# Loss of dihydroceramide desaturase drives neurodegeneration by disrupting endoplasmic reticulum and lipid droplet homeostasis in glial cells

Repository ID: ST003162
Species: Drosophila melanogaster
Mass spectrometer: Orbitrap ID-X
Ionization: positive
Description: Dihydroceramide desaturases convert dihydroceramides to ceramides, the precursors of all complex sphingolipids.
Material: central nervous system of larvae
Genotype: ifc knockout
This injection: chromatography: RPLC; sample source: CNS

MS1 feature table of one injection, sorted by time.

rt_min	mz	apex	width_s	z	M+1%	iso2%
15.76	720.614	4.5e4	5	1	61	-
15.77	747.573	2.9e5	7	-	-	-
15.77	1401.987	2.7e5	6	-	-	-
15.77	772.585	2.7e5	5	1	49	-
15.77	720.554	1.7e5	8	1	38	-
15.77	728.462	1.4e5	6	-	-	-
15.77	706.598	1.1e5	7	1	43	-
15.77	889.456	1.0e5	5	1	23	-
15.77	775.462	8.7e4	6	-	-	-
15.77	796.441	7.5e4	6	-	-	-
15.77	1236.826	7.4e4	3	-	-	-
15.77	1254.845	6.4e4	2	-	-	-
15.77	1424.972	5.5e4	5	1	44	-
15.77	791.449	5.4e4	4	-	-	-
15.77	641.475	4.9e4	5	1	42	-
15.77	651.568	4.6e4	6	-	-	-
15.79	888.452	2.0e5	9	-	-	-
15.79	1474.083	1.4e5	11	1	84	-
15.79	819.448	1.0e5	5	1	38	-
15.79	802.457	5.3e4	5	-	-	-
15.79	932.416	5.0e4	6	1	47	-
15.79	904.419	4.6e4	9	-	-	-
15.79	729.526	4.6e4	6	-	-	-
15.79	750.445	4.6e4	6	-	-	-
15.80	797.466	4.2e4	5	-	-	-
15.81	910.434	8.7e4	6	1	44	-
15.82	871.689	1.0e5	8	-	-	-
15.82	728.522	7.6e4	6	-	-	-
15.82	242.917	5.3e4	5	-	-	-
15.84	220.935	8.7e4	6	-	-	-
15.84	770.614	1.7e5	6	1	53	17
15.84	891.544	1.2e5	5	1	78	28
15.84	982.530	1.0e5	5	1	49	28
15.84	822.541	9.3e4	9	1	60	29
15.84	802.559	6.0e4	5	1	68	-
15.84	1004.512	6.0e4	3	1	48	-
15.84	874.554	5.4e4	6	1	69	-
15.84	553.390	5.3e4	12	-	-	-
15.84	864.525	4.9e4	4	-	-	-
15.84	785.623	4.6e4	8	-	-	-
15.84	868.537	4.5e4	4	1	70	-
15.85	885.705	7.8e4	8	-	-	-
15.85	1429.005	4.6e4	3	-	-	-
15.86	1406.021	1.3e5	6	1	93	-
15.87	784.627	1.4e5	9	-	-	-
15.87	744.554	7.2e4	13	-	-	-
15.87	1428.004	4.8e4	5	-	-	-
15.87	886.708	4.3e4	9	-	-	-
15.88	872.693	5.7e4	8	-	-	-
15.90	1443.529	4.3e4	8	-	-	-
15.91	1435.046	2.7e5	5	1	26	-
15.91	892.486	2.6e5	14	-	-	-
15.91	800.475	1.8e5	14	-	-	-
15.91	717.563	1.3e5	10	-	-	-
15.91	836.594	6.8e4	65	-	-	-
15.91	1427.529	5.6e4	4	-	-	-
15.91	792.573	1.1e5	6	1	50	-
15.91	755.540	4.4e4	5	-	-	-
15.92	789.611	9.3e4	12	-	-	-
15.92	1476.091	6.0e4	4	-	-	-
15.92	1444.031	5.7e4	2	-	-	-
15.92	776.591	5.6e4	6	-	-	-
15.92	735.496	4.6e4	7	2	105	-
15.92	831.658	4.3e4	7	1	78	-
15.93	754.478	1.7e5	12	1	46	-
15.93	893.489	1.1e5	13	1	32	-
15.93	760.559	1.0e5	5	1	41	-
15.93	687.532	1.0e5	6	-	-	-
15.93	1093.755	7.4e4	5	-	-	-
15.93	1326.079	7.1e4	4	1	88	-
15.93	1067.265	6.0e4	2	2	71	-
15.93	1428.030	5.8e4	2	2	116	-
15.93	1444.533	4.6e4	2	-	-	-
15.93	745.557	4.2e4	10	-	-	-
15.93	1401.039	1.8e5	5	1	89	-
15.93	774.575	6.7e4	5	1	49	-
15.94	764.664	8.9e4	6	1	49	-
15.94	1454.519	7.1e4	5	1	77	-
15.94	1417.541	5.7e4	5	-	-	-
15.94	1469.987	5.4e4	6	1	92	-
15.94	1465.510	4.7e4	4	2	116	-
15.95	747.496	4.9e4	6	1	57	-
15.95	1423.020	4.7e4	6	1	137	74
15.95	801.478	1.0e5	13	-	-	-
15.95	750.648	9.1e4	6	1	54	-
15.95	1403.046	6.8e4	5	-	-	-
15.96	701.500	4.7e4	5	1	36	-
15.96	210.134	1.1e5	40	-	-	-
15.96	839.507	5.0e4	6	-	-	-
15.97	707.508	1.3e5	6	1	47	26
15.98	566.478	1.3e5	5	-	-	-
15.98	594.509	1.2e5	5	1	50	-
15.98	861.489	7.5e4	6	1	43	-
15.98	1462.504	5.4e4	4	-	-	-
15.98	749.579	5.3e4	8	-	-	-
15.98	916.474	4.6e4	15	-	-	-
15.98	797.633	9.5e4	5	-	-	-
16.00	791.610	5.0e4	7	-	-	-
16.00	769.536	4.9e4	6	-	-	-
16.00	567.481	4.4e4	5	-	-	-
16.00	796.629	1.9e5	6	-	-	-
16.01	510.895	1.0e5	7	2	84	-
16.01	790.608	8.8e4	9	-	-	-
16.01	768.551	7.9e4	8	1	50	-
16.03	1020.781	1.7e5	7	1	59	21
16.03	1454.520	7.9e4	3	-	-	-
16.03	741.513	5.8e4	13	-	-	-
16.03	1195.735	4.6e4	5	1	36	-
16.03	1094.256	4.4e4	6	-	-	-
16.03	824.485	4.3e4	10	-	-	-
16.03	762.492	7.7e4	16	1	19	-
16.03	1478.007	5.1e4	5	1	24	-
16.04	915.471	1.4e5	16	-	-	-
16.04	822.457	1.2e5	15	1	51	-
16.04	659.492	8.7e4	7	-	-	-
16.04	839.447	6.3e4	11	1	53	-
16.04	952.416	6.2e4	7	-	-	-
16.04	1497.982	5.4e4	6	1	71	-
16.04	722.507	5.1e4	10	-	-	-
16.04	1462.083	4.6e4	7	-	-	-
16.05	936.450	1.5e5	12	1	50	15
16.05	828.473	8.0e4	13	-	-	-
16.05	817.465	6.6e4	15	1	55	-
16.05	776.460	6.3e4	15	-	-	-
16.05	930.436	6.2e4	11	-	-	-
16.05	798.601	4.8e4	5	-	-	-
16.05	339.345	4.2e4	43	-	-	-
16.05	432.280	4.1e4	10	-	-	-
16.06	582.473	3.0e5	6	1	41	-
16.06	914.468	2.9e5	15	-	-	-
16.06	638.608	2.4e5	12	1	41	-
16.06	1476.000	1.2e5	13	1	103	-
16.06	577.469	9.3e4	2	-	-	-
16.06	1172.801	8.9e4	10	1	62	-
16.06	659.993	8.8e4	7	-	-	-
16.06	668.619	7.1e4	12	-	-	-
16.06	846.467	6.7e4	7	1	35	-
16.06	662.535	6.6e4	5	-	-	-
16.06	1317.976	5.3e4	7	1	91	51
16.06	1144.771	5.1e4	11	-	-	-
16.07	553.390	5.3e4	11	-	-	-
16.08	958.431	1.1e5	10	1	39	16
16.08	690.567	5.1e4	5	1	49	-
16.08	845.464	1.4e5	9	-	-	-
16.08	823.482	8.7e4	11	-	-	-
16.10	980.414	5.7e4	6	1	47	-
16.12	327.895	3.9e4	6	-	-	-
16.13	646.544	2.8e5	5	-	-	-
16.13	418.881	5.6e4	7	-	-	-
16.14	660.559	1.7e5	5	1	47	-
16.14	754.619	4.2e4	5	1	66	-
16.15	647.547	1.1e5	5	-	-	-
16.15	632.528	7.9e4	9	1	37	-
16.15	487.418	4.9e4	5	1	38	-
16.16	726.588	2.5e5	5	1	49	14
16.16	617.492	9.1e4	4	1	37	-
16.16	581.421	6.9e4	5	1	40	-
16.16	1458.052	5.4e4	6	1	91	59
16.16	574.523	4.5e4	5	-	-	-
16.16	493.457	8.7e4	36	-	-	-
16.16	603.477	7.2e4	5	1	32	-
16.17	872.483	6.5e4	9	1	37	-
16.17	985.451	5.1e4	9	1	38	-
16.18	849.497	8.7e4	8	-	-	-
16.18	767.530	5.0e4	7	-	-	-
16.18	776.543	5.3e4	7	-	-	-
16.18	788.599	4.3e4	6	-	-	-
16.19	788.508	7.6e4	7	-	-	-
16.19	743.573	4.3e4	5	-	-	-
16.19	916.459	4.3e4	5	1	42	-
16.19	829.643	2.9e5	6	1	54	19
16.19	601.519	2.9e5	6	1	42	-
16.19	940.483	2.4e5	7	1	46	16
16.19	918.502	1.5e5	7	1	56	-
16.19	718.574	1.5e5	7	1	42	15
16.19	962.465	1.3e5	9	1	64	-
16.19	530.348	1.1e5	25	-	-	-
16.19	780.493	1.1e5	6	1	44	-
16.19	984.447	1.1e5	9	-	-	-
16.19	826.490	1.1e5	7	1	49	13
16.19	848.472	9.0e4	7	1	46	-
16.19	597.449	7.5e4	10	-	-	-
16.19	802.476	6.3e4	7	-	-	-
16.19	794.567	4.8e4	7	1	50	-
16.19	1000.414	4.6e4	8	-	-	-
16.20	843.658	2.5e5	7	1	62	-
16.20	787.596	1.0e5	5	-	-	-
16.20	854.489	7.8e4	7	-	-	-
16.20	956.453	5.3e4	8	1	61	-
16.21	592.494	3.0e5	6	1	42	9
16.22	662.572	1.1e5	7	1	49	15
16.22	447.396	7.7e4	46	-	-	-
16.23	747.645	2.3e5	5	1	49	15
16.23	871.479	1.5e5	9	-	-	-
16.23	742.569	8.0e4	7	-	-	-
16.23	746.625	6.9e4	4	1	34	-
16.23	843.480	6.1e4	7	-	-	-
16.23	865.463	5.1e4	9	1	46	-
16.23	845.665	4.5e4	6	-	-	-
16.23	664.624	4.5e4	9	1	57	-
16.23	540.535	2.0e5	8	-	-	-
16.23	978.431	5.2e4	8	1	50	-
16.24	740.544	5.5e4	5	1	54	-
16.25	448.291	7.0e4	55	-	-	-
16.25	726.576	6.4e4	5	1	18	-
16.25	1006.429	5.7e4	11	-	-	-
16.26	548.517	2.9e5	36	1	33	-
16.26	492.454	2.6e5	46	-	-	-
16.26	541.538	8.6e4	7	-	-	-
16.26	257.074	4.3e4	62	-	-	-
16.29	534.486	1.3e5	6	1	33	-
16.29	535.504	1.3e5	37	-	-	-
16.31	688.547	8.7e4	6	1	19	-
16.31	814.559	4.3e4	6	1	49	-
16.33	752.603	2.9e5	6	1	51	16
16.33	687.544	2.2e5	6	-	-	-
16.33	780.635	7.5e4	5	1	45	15
16.33	802.559	5.2e4	7	-	-	-
16.33	726.543	4.3e4	6	1	57	-
16.33	327.895	5.9e4	18	-	-	-
16.33	440.863	5.7e4	18	-	-	-
16.33	264.899	4.4e4	18	-	-	-
16.33	709.526	4.2e4	6	1	50	-
16.34	396.899	5.0e4	19	-	-	-
16.35	225.207	7.4e4	30	-	-	-
16.35	520.485	5.8e4	33	-	-	-
16.36	418.881	7.1e4	19	-	-	-
16.36	255.945	4.2e4	29	-	-	-
16.36	560.903	4.2e4	6	2	82	-
16.37	726.504	2.3e5	6	1	45	10
16.37	220.935	1.5e5	21	-	-	-
16.37	242.917	1.3e5	19	-	-	-
16.37	748.486	9.2e4	6	1	46	-
16.37	692.522	7.2e4	9	1	49	-
16.38	1120.797	5.3e4	6	1	78	27
16.42	650.512	4.8e4	10	-	-	-
16.44	756.552	1.8e5	7	1	45	-
16.44	460.269	1.2e5	14	1	31	-
16.46	984.447	7.0e4	6	1	57	-
16.46	826.490	4.6e4	5	1	52	-
16.46	1006.429	3.9e4	7	-	-	-
16.46	843.658	1.1e5	6	1	51	17
16.46	871.480	1.0e5	6	1	53	-
16.46	940.483	9.9e4	6	1	42	-
16.46	829.643	9.5e4	6	1	51	-
16.46	962.466	8.9e4	6	-	-	-
16.46	601.519	8.4e4	5	1	43	-
16.46	918.502	5.7e4	5	1	41	-
16.46	1484.068	5.4e4	4	1	82	55
16.46	383.367	4.9e4	4	-	-	-
16.46	848.472	4.5e4	6	1	37	-
16.46	656.582	4.5e4	5	-	-	-
16.46	849.497	4.5e4	6	1	59	-
16.49	934.515	4.3e4	6	-	-	-
16.50	752.640	5.6e4	5	1	60	-
16.50	710.593	1.7e5	5	1	50	13
16.50	976.561	5.0e4	5	-	-	-
16.51	646.540	4.2e4	6	1	55	-
16.51	820.278	4.0e4	5	-	-	-
16.52	790.248	2.4e5	5	1	68	50
16.52	774.502	4.7e4	5	-	-	-
16.52	718.537	4.4e4	7	1	51	-
16.53	817.259	8.0e4	4	1	65	-
16.54	752.520	1.1e5	6	1	51	-
16.54	818.279	7.9e4	5	1	72	-
16.55	887.561	1.8e5	5	1	47	16
16.55	865.580	1.4e5	6	1	55	-
16.55	910.637	1.1e5	5	1	55	19
16.55	909.544	6.5e4	4	1	60	-
16.57	605.550	1.2e5	6	1	46	-
16.57	996.479	5.6e4	11	1	49	-
16.59	861.527	1.6e5	6	-	-	-
16.59	843.526	6.3e4	6	-	-	-
16.59	902.521	5.6e4	8	-	-	-
16.59	1221.836	5.5e4	6	-	-	-
16.59	723.492	5.1e4	2	-	-	-
16.59	880.620	4.1e4	44	-	-	-
16.59	902.495	4.0e4	3	-	-	-
16.60	1250.336	8.3e4	4	-	-	-
16.60	1202.336	7.9e4	4	-	-	-
16.60	780.060	2.3e5	5	-	-	-
16.60	840.525	1.8e5	9	1	76	-
16.60	820.644	1.7e5	7	1	25	-
16.60	936.548	1.4e5	6	-	-	-
16.60	890.620	1.3e5	7	-	-	-
16.60	912.524	1.2e5	8	-	-	-
16.60	822.046	1.2e5	3	-	-	-
16.60	918.541	9.5e4	8	-	-	-
16.60	1164.362	7.8e4	5	-	-	-
16.60	890.025	6.8e4	4	-	-	-
16.60	871.551	5.5e4	2	-	-	-
16.61	980.512	2.8e5	9	1	56	17
16.61	1162.354	2.3e5	5	2	169	-
16.61	1002.494	1.2e5	8	-	-	-
16.61	881.540	1.2e5	8	-	-	-
16.61	1204.843	1.1e5	2	2	122	-
16.61	665.582	9.1e4	10	1	58	-
16.61	974.497	8.7e4	6	-	-	-
16.61	1159.345	8.4e4	4	1	89	-
16.61	878.530	8.3e4	4	2	102	-
16.61	1247.830	7.8e4	3	-	-	-
16.61	834.508	7.6e4	7	-	-	-
16.61	1016.651	6.9e4	4	-	-	-
16.61	929.513	6.3e4	9	-	-	-
16.61	925.503	6.2e4	9	-	-	-
16.61	1269.309	5.7e4	3	2	119	-
16.61	1234.325	5.2e4	3	2	92	-
16.61	607.513	4.8e4	2	-	-	-
16.62	1151.363	1.7e5	4	2	167	-
16.62	383.321	1.0e5	4	2	60	-
16.62	399.770	9.8e4	6	-	-	-
16.62	813.552	9.8e4	5	-	-	-
16.62	606.509	5.9e4	6	-	-	-
16.62	1258.821	5.9e4	3	-	-	-
16.62	1191.334	4.4e4	4	2	132	-
16.62	908.512	4.0e4	8	-	-	-
16.62	761.628	2.8e5	6	-	-	-
16.62	844.537	2.6e5	8	1	54	23
16.62	779.558	2.1e5	6	1	47	-
16.62	698.509	1.2e5	6	1	47	-
16.62	1436.103	1.1e5	4	1	103	39
16.62	883.517	1.1e5	9	-	-	-
16.62	1192.800	1.0e5	4	1	72	-
16.62	1220.831	1.0e5	4	-	-	-
16.62	748.542	1.0e5	77	-	-	-
16.62	1250.838	1.0e5	4	2	155	-
16.62	893.033	8.4e4	3	-	-	-
16.62	1261.328	7.3e4	6	2	225	-
16.62	659.492	7.0e4	3	-	-	-
16.62	871.050	6.2e4	5	-	-	-
16.62	816.561	6.0e4	5	-	-	-
16.62	879.535	5.4e4	6	-	-	-
16.62	937.551	5.3e4	7	-	-	-
16.62	932.515	5.2e4	2	-	-	-
16.62	891.623	5.1e4	9	-	-	-
16.62	1222.835	5.0e4	6	-	-	-
16.62	746.568	4.6e4	7	-	-	-
16.62	678.479	4.5e4	9	-	-	-
16.63	765.635	2.5e5	7	1	72	-
16.63	822.548	9.1e4	5	2	55	-
16.63	1152.868	8.8e4	5	-	-	-
16.63	1159.848	7.8e4	4	2	96	-
16.64	1273.319	5.8e4	4	-	-	-
16.64	1490.115	4.9e4	4	1	92	-
16.64	833.673	4.6e4	7	-	-	-
16.64	889.522	6.8e4	6	-	-	-
16.65	882.041	1.2e5	3	2	54	-
16.65	952.521	8.5e4	10	-	-	-
16.65	880.541	8.2e4	6	-	-	-
16.65	814.053	7.9e4	7	-	-	-
16.65	1153.369	6.9e4	3	-	-	-
16.65	400.271	5.6e4	3	-	-	-
16.65	518.493	5.4e4	6	-	-	-
16.65	884.520	5.2e4	3	-	-	-
16.65	862.531	4.7e4	8	-	-	-
16.65	876.531	4.4e4	3	-	-	-
16.65	1318.979	4.3e4	3	-	-	-
16.65	975.501	4.2e4	3	-	-	-
16.65	639.611	4.1e4	4	-	-	-
16.65	893.537	3.9e4	4	-	-	-
16.65	951.280	2.8e5	5	1	64	53
16.65	965.296	1.2e5	4	1	79	58
16.65	913.528	5.7e4	9	-	-	-
16.65	791.056	5.7e4	6	-	-	-
16.65	1272.820	5.5e4	4	-	-	-
16.65	1003.497	5.0e4	7	-	-	-
16.65	1202.836	4.4e4	5	-	-	-
16.65	817.064	4.4e4	2	-	-	-
16.65	752.519	4.4e4	2	1	54	-
16.65	1193.340	4.0e4	3	-	-	-
16.67	736.609	1.8e5	5	-	-	-
16.67	788.480	5.0e4	4	-	-	-
16.67	689.559	3.9e4	5	-	-	-
16.67	713.533	5.3e4	4	1	57	-
16.67	919.546	4.8e4	7	1	66	-
16.67	778.654	4.6e4	5	-	-	-
16.69	737.612	7.9e4	6	-	-	-
16.69	432.280	4.0e4	4	-	-	-
16.70	705.519	4.1e4	17	-	-	-
16.72	576.499	7.9e4	5	-	-	-
16.72	796.578	6.3e4	4	-	-	-
16.72	677.559	5.8e4	7	1	44	-
16.74	795.574	1.2e5	6	2	74	-
16.74	694.496	5.4e4	5	1	67	-
16.74	548.467	5.2e4	8	-	-	-
16.74	955.530	4.7e4	8	-	-	-
16.75	784.586	1.0e5	4	2	86	-
16.75	828.508	6.6e4	7	1	67	-
16.75	834.523	1.7e5	8	1	49	-
16.75	748.585	1.1e5	9	-	-	-
16.75	708.512	7.1e4	6	1	58	-
16.76	835.617	2.5e5	6	1	48	-
16.76	842.671	7.2e4	5	1	40	-
16.76	1188.872	6.7e4	3	-	-	-
16.76	944.557	4.8e4	8	-	-	-
16.76	1202.382	4.8e4	6	-	-	-
16.76	691.599	4.0e4	9	-	-	-
16.77	894.563	2.0e5	9	-	-	-
16.77	605.550	1.3e5	6	1	39	-
16.77	797.591	1.2e5	6	1	62	-
